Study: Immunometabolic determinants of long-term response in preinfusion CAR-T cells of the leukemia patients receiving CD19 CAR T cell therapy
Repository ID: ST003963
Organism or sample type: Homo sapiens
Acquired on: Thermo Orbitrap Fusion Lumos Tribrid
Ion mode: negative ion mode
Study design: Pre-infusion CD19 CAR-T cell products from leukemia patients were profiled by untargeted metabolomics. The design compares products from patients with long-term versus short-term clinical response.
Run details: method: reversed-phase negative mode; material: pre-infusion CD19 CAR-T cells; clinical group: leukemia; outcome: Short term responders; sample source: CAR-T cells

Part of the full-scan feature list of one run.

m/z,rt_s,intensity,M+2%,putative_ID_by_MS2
201.6835,488,5.6e5,-,
194.0831,489,6.5e5,-,C10H12NO3-
437.0238,490,5.2e5,-,
202.0612,494,1.5e6,-,
202.4733,495,6.1e5,-,
391.0019,495,5.8e5,-,
655.1497,495,5.3e5,-,
202.0899,496,3.0e6,-,
201.6865,496,5.7e5,-,
423.0082,496,5.7e5,-,
202.4760,496,4.6e5,-,
202.0580,498,1.2e6,-,
201.6825,500,5.8e5,-,
202.4732,502,5.2e5,-,
202.0579,508,1.7e6,-,
231.9320,508,4.5e5,-,
291.1609,510,4.8e5,-,
202.1025,511,6.4e5,-,
455.0146,511,4.8e5,-,
112.9858,513,1.5e6,-,C2F3O2-
339.2007,513,8.7e5,-,
804.5779,513,4.5e5,-,
487.0209,513,4.3e5,-,
116.9288,513,4.0e6,-,
202.4718,514,4.3e5,-,
202.0644,514,3.3e6,-,
202.4756,515,6.5e5,-,
202.0519,515,5.1e5,-,
202.0994,516,1.0e6,-,
201.6855,517,7.8e5,-,
202.0899,518,3.0e6,-,
202.0963,518,1.2e6,-,
239.0677,521,1.9e7,1,C10H11N2O5-
202.0900,523,3.6e6,-,
202.0931,523,2.0e6,-,
202.0994,523,9.9e5,-,
202.0612,527,1.2e6,-,
202.0899,528,2.4e6,-,
233.1550,528,5.9e5,-,
202.0644,529,2.4e6,-,
112.9858,530,1.6e6,-,
202.0899,537,2.6e6,-,
202.0580,537,9.4e5,-,
112.9858,543,1.8e6,-,
115.9210,545,1.4e6,-,
132.9237,545,6.9e5,-,
202.0612,546,8.5e5,-,
202.1025,546,5.4e5,-,
473.2833,547,3.0e6,5,
112.9858,548,1.8e6,-,
117.9289,548,6.8e5,-,
115.9209,550,1.5e6,-,
250.1452,553,2.4e6,-,
112.9858,566,1.9e6,-,C2F3O2-
202.0580,566,6.4e5,-,
116.9287,568,7.4e6,-,
115.9209,568,2.4e6,-,
132.9237,568,1.3e6,-,
117.9288,568,8.7e5,-,
202.0931,570,1.5e6,-,
202.0964,570,7.3e5,-,
202.0992,570,6.7e5,-,
228.9943,574,7.9e5,-,C4H3F6O4-
202.0579,575,4.6e5,-,
182.9890,577,4.1e6,-,C3HF6O2-
112.9858,577,2.1e6,-,C2F3O2-
132.9237,578,1.7e6,-,
202.0580,579,5.0e5,-,
202.0644,579,1.7e6,-,
132.9237,581,1.7e6,-,
117.9288,581,1.2e6,-,
144.9237,583,3.4e6,-,
115.9209,583,3.2e6,-,
132.9237,586,1.7e6,-,
202.0900,598,2.3e6,-,
202.0644,598,2.0e6,-,
202.0931,598,1.1e6,-,
202.0963,598,7.0e5,-,
202.0995,598,4.6e5,-,
339.2004,601,9.4e5,-,
134.8949,604,7.7e5,-,
202.0612,605,1.3e6,-,
202.0993,608,5.3e5,-,
202.0548,608,5.3e5,-,
144.9237,614,6.7e6,3,
100.9337,614,5.0e6,-,
145.9238,614,7.4e5,-,
429.1954,614,4.5e5,-,
116.9287,614,1.2e7,-,
115.9209,614,6.3e6,23,
132.9237,614,3.6e6,-,
112.9858,614,1.8e6,-,
101.9339,614,7.2e5,-,
114.9343,614,5.2e5,-,
118.9243,614,4.9e5,-,
136.8920,615,7.9e5,-,
134.8949,616,2.8e6,-,
202.0644,616,2.0e6,-,
112.9858,617,2.0e6,-,
201.6855,617,4.8e5,-,
202.0900,617,1.7e6,-,
202.0611,617,1.1e6,-,
202.0995,617,4.6e5,-,
116.9287,624,6.8e6,-,
202.0931,627,1.0e6,-,
202.0962,627,5.8e5,-,
202.0996,627,4.7e5,-,
427.2347,629,4.5e5,-,
115.9209,633,4.7e6,-,
202.0611,633,6.8e5,-,
132.9237,634,2.6e6,-,
134.8948,634,1.8e6,-,
117.9288,634,9.8e5,-,
202.0581,634,5.5e5,-,
202.0900,639,2.0e6,-,
202.0993,639,7.1e5,-,
202.0962,639,6.7e5,-,
202.4757,639,4.4e5,-,
593.4105,641,9.3e5,18,
202.0931,641,1.1e6,-,
202.0580,641,6.7e5,-,
202.0962,641,6.3e5,-,
201.6846,641,4.5e5,-,
112.9858,643,1.6e6,-,
116.9288,653,5.0e6,-,
134.8949,655,1.5e6,-,
202.0997,656,5.1e5,-,
112.9858,657,1.3e6,-,
202.0931,657,9.1e5,-,
134.8949,663,1.1e6,-,
132.9237,666,1.6e6,-,
134.8949,667,1.2e6,-,
202.0644,667,2.1e6,-,
202.0963,667,9.0e5,-,
201.6844,667,5.9e5,-,
132.9237,670,1.5e6,-,
112.9858,670,1.3e6,-,
202.0580,673,9.1e5,-,
134.8949,677,7.6e5,-,
144.9237,678,3.2e6,-,
112.9858,678,1.2e6,-,
202.0962,679,5.3e5,-,
202.0612,680,9.0e5,-,
132.9237,684,1.6e6,-,
116.9287,684,4.5e6,-,
134.8949,687,6.7e5,-,
112.9858,690,1.3e6,-,
202.0577,692,8.2e5,-,
144.9237,693,3.3e6,-,
112.9858,693,1.6e6,-,
144.9237,696,3.1e6,-,
132.9237,696,1.6e6,-,
116.9287,697,5.7e6,-,
115.9209,697,3.4e6,-,
202.0897,703,2.4e6,-,
202.0579,703,8.8e5,-,
146.9663,703,2.7e6,-,
202.0613,705,1.5e6,-,
146.9663,706,3.7e6,-,
202.4748,706,8.5e5,-,
170.9879,706,4.5e5,-,
116.9287,707,4.4e6,-,
201.6869,707,6.6e5,-,
218.9886,708,5.5e5,-,
226.9951,708,7.8e5,-,C5H2F7O2-
202.0487,708,6.9e5,-,
259.0015,708,5.1e5,-,
146.9663,709,4.7e6,-,
276.9927,709,5.5e5,-,
268.9859,709,5.2e5,-,
176.9983,709,4.9e5,-,C4H2F5O2-
130.9928,710,1.2e6,-,
144.9921,710,1.1e6,-,
341.0052,710,6.7e5,-,
308.9989,710,6.1e5,-,
358.9963,710,5.8e5,-,
391.0027,710,5.8e5,-,
423.0090,710,5.4e5,-,
291.0080,710,5.4e5,-,
373.0116,710,5.3e5,-,
356.9998,710,5.2e5,-,
441.0002,710,5.0e5,-,
418.9974,710,4.7e5,-,
405.0179,710,4.7e5,-,
244.9859,710,4.7e5,-,
401.0062,710,4.5e5,-,
326.9903,710,4.5e5,-,
351.0091,710,4.5e5,-,
451.0034,710,4.4e5,-,
324.9935,710,4.4e5,-,
408.9938,710,4.3e5,-,
323.0144,710,4.3e5,-,
300.9926,710,4.3e5,-,
265.1483,710,2.2e6,-,
180.0342,710,6.7e5,-,C5H10NO4S-
368.9998,710,5.3e5,-,
202.0900,711,4.2e6,-,
202.0963,711,1.5e6,-,
201.6832,711,1.2e6,-,
202.1056,711,5.6e5,-,
